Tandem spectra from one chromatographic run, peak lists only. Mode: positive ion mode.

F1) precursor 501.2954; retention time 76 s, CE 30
#Mass | Abund
87.0915 | 19
88.1119 | 100

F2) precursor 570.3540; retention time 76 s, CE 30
#Mass | Abund
128.9421 | 13
133.0865 | 15
156.1494 | 100
238.2212 | 11

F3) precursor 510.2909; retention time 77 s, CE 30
#Mass | Abund
88.1108 | 100
113.0599 | 100
203.0100 | 90
495.1888 | 93

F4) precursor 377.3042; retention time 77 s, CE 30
#Mass | Abund
99.0440 | 83
228.1814 | 66
377.3096 | 100

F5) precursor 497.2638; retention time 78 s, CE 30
#Mass | Abund
83.0604 | 100
204.7168 | 24
387.2707 | 23
484.5568 | 23

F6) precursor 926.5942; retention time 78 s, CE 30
#Mass | Abund
123.1168 | 11
166.1597 | 7
184.0731 | 72
184.1688 | 39
216.1226 | 25
228.0775 | 7
270.8326 | 8
298.2011 | 14
625.4100 | 10
885.3641 | 8
926.5936 | 100

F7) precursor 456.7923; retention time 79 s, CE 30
#Mass | Abund
88.1120 | 21
119.0853 | 100
123.1169 | 14
334.7260 | 18
456.7908 | 15

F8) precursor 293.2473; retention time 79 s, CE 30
#Mass | Abund
109.1022 | 59
123.1164 | 56
293.2502 | 100

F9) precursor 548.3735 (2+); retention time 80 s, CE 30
#Mass | Abund
119.0848 | 11
123.1167 | 24
142.3888 | 10
146.1175 | 33
153.6146 | 9
166.1593 | 10
170.3366 | 10
184.1695 | 24
202.1068 | 18
287.0792 | 8
317.0565 | 9
357.2375 | 11
397.7781 | 22
398.2783 | 11
498.3319 | 21
548.3752 | 100
684.9606 | 11
912.5776 | 21
913.5936 | 14
941.5558 | 10

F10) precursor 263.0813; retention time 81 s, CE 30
#Mass | Abund
82.9274 | 9
104.9924 | 26
132.1376 | 14
167.0610 | 13
185.0713 | 47
213.0661 | 55
263.0821 | 100

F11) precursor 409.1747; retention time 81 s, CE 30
#Mass | Abund
111.0797 | 4
123.1161 | 5
303.3348 | 4
391.3247 | 5
404.3947 | 5
409.1749 | 100

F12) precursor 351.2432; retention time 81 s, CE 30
#Mass | Abund
95.0854 | 30
102.0914 | 100
123.1162 | 59
184.1695 | 31
193.1394 | 64
202.1090 | 34
268.9786 | 32
270.9930 | 46

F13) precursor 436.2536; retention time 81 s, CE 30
#Mass | Abund
51.2294 | 82
65.1153 | 83
73.9497 | 98
113.0592 | 84
137.1955 | 91
139.3277 | 87
235.3703 | 100
257.4557 | 86

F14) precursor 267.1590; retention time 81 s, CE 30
#Mass | Abund
50.0227 | 46
50.9378 | 50
95.0854 | 60
109.0645 | 71
109.1008 | 62
121.1006 | 62
123.0805 | 100
267.1555 | 71

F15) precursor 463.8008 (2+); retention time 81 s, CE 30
#Mass | Abund
97.0648 | 50
99.0437 | 32
102.8088 | 30
109.1299 | 30
119.0854 | 40
120.0895 | 44
199.9563 | 35
216.1228 | 69
313.2072 | 32
388.4230 | 31
413.7543 | 41
414.2621 | 38
463.8041 | 100
629.3962 | 35
816.2493 | 35

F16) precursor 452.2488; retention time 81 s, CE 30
#Mass | Abund
53.0053 | 69
61.0555 | 65
89.0595 | 100
90.0312 | 72
99.0442 | 80
101.0581 | 70
163.1328 | 83
184.0728 | 100
210.2071 | 69
280.2622 | 74

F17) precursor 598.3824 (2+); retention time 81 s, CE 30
#Mass | Abund
140.4625 | 8
142.1256 | 8
184.1702 | 21
200.2841 | 7
275.6143 | 7
334.7255 | 8
419.5602 | 11
447.7906 | 19
448.2925 | 17
533.9120 | 9
548.3367 | 11
548.8423 | 10
598.3828 | 100
633.1429 | 9
1012.1643 | 7
1012.5769 | 12

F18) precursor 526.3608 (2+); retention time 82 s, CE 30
#Mass | Abund
123.1165 | 14
128.1067 | 5
133.0860 | 2
166.1586 | 3
184.1692 | 6
189.1492 | 2
202.1070 | 12
284.1855 | 8
302.1962 | 4
327.2005 | 2
334.7277 | 10
335.2289 | 3
375.7667 | 17
376.2684 | 8
385.2690 | 10
434.7804 | 3
467.3483 | 5
485.2851 | 7
495.8339 | 2
526.3607 | 100
567.3627 | 6
585.3749 | 7
586.3773 | 2
668.4476 | 3
685.3917 | 2
750.5287 | 3
868.5515 | 42
869.5541 | 20

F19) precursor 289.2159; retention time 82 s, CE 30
#Mass | Abund
107.9846 | 20
121.1022 | 21
169.0863 | 27
219.1370 | 100
289.2179 | 92

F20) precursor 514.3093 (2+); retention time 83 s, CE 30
#Mass | Abund
119.0857 | 31
123.1168 | 100
159.0654 | 15
184.0730 | 34
184.1703 | 22
202.1075 | 47
204.7156 | 14
216.1226 | 88
284.1852 | 26
306.2002 | 27
334.7290 | 61
335.2305 | 33
346.1511 | 24
360.1671 | 54
406.7481 | 78
407.2498 | 30
514.3091 | 88
585.3798 | 18
730.4261 | 21
843.4460 | 22
844.4630 | 21
965.2382 | 21

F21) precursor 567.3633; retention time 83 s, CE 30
#Mass | Abund
84.0808 | 9
123.1173 | 5
166.1597 | 7
284.1859 | 16
285.1812 | 9
485.2871 | 25
567.3640 | 100

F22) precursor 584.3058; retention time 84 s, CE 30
#Mass | Abund
68.2425 | 100
146.5636 | 91
202.4210 | 81
241.7364 | 83

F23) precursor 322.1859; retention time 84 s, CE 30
#Mass | Abund
53.0741 | 78
99.0438 | 100
111.0530 | 98

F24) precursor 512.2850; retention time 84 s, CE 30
#Mass | Abund
55.3262 | 56
59.9943 | 61
68.3148 | 61
74.3562 | 59
79.2367 | 58
133.0858 | 100
300.1488 | 66

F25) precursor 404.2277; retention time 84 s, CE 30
#Mass | Abund
57.7625 | 52
88.1120 | 90
92.7681 | 52
99.2145 | 53
113.0595 | 59
169.5819 | 45
331.1315 | 100

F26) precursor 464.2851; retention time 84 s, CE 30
#Mass | Abund
85.1052 | 73
102.1274 | 64
104.9664 | 66
123.1173 | 88
159.0652 | 77
159.8693 | 69
216.1227 | 100
314.9741 | 72

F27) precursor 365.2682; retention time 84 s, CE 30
#Mass | Abund
56.0324 | 51
89.0067 | 59
95.0854 | 81
104.9544 | 62
112.9168 | 57
121.1014 | 70
122.0543 | 100
123.1165 | 93

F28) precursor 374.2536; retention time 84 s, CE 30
#Mass | Abund
74.0959 | 65
88.1120 | 100
109.0654 | 45
236.1031 | 39

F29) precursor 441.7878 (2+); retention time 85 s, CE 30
#Mass | Abund
102.0911 | 100
119.0855 | 6
123.1166 | 39
124.1198 | 4
128.1067 | 4
159.0650 | 5
184.1697 | 4
193.1382 | 5
202.1073 | 21
216.1226 | 68
217.1261 | 6
234.1775 | 16
284.1844 | 15
285.1832 | 5
291.1930 | 4
302.1969 | 4
334.7277 | 53
335.2293 | 21
385.2690 | 6
441.7878 | 87
467.3495 | 4
485.2857 | 14
499.3005 | 4
585.3751 | 27
586.3705 | 8
628.4177 | 6
699.4059 | 32
700.4059 | 11

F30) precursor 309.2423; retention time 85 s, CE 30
#Mass | Abund
109.1012 | 53
121.1004 | 56
123.0803 | 44
123.1167 | 100
135.1162 | 44
137.1331 | 61
149.1004 | 41
151.8506 | 44
165.0911 | 48
179.1441 | 71
291.2319 | 69
309.2437 | 87

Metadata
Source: Caenorhabditis elegans
Acquired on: Thermo Orbitrap ID-X Tribrid
Study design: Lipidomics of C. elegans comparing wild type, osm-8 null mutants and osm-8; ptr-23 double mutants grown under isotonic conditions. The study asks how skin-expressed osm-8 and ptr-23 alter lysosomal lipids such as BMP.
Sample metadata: time: day 1 adult; medium: NGM plates with OP50, 51 mM NaCl; genotype: wild type; method: positive mode lipidomics, C18; material: whole worms (day 1 adults)
Project: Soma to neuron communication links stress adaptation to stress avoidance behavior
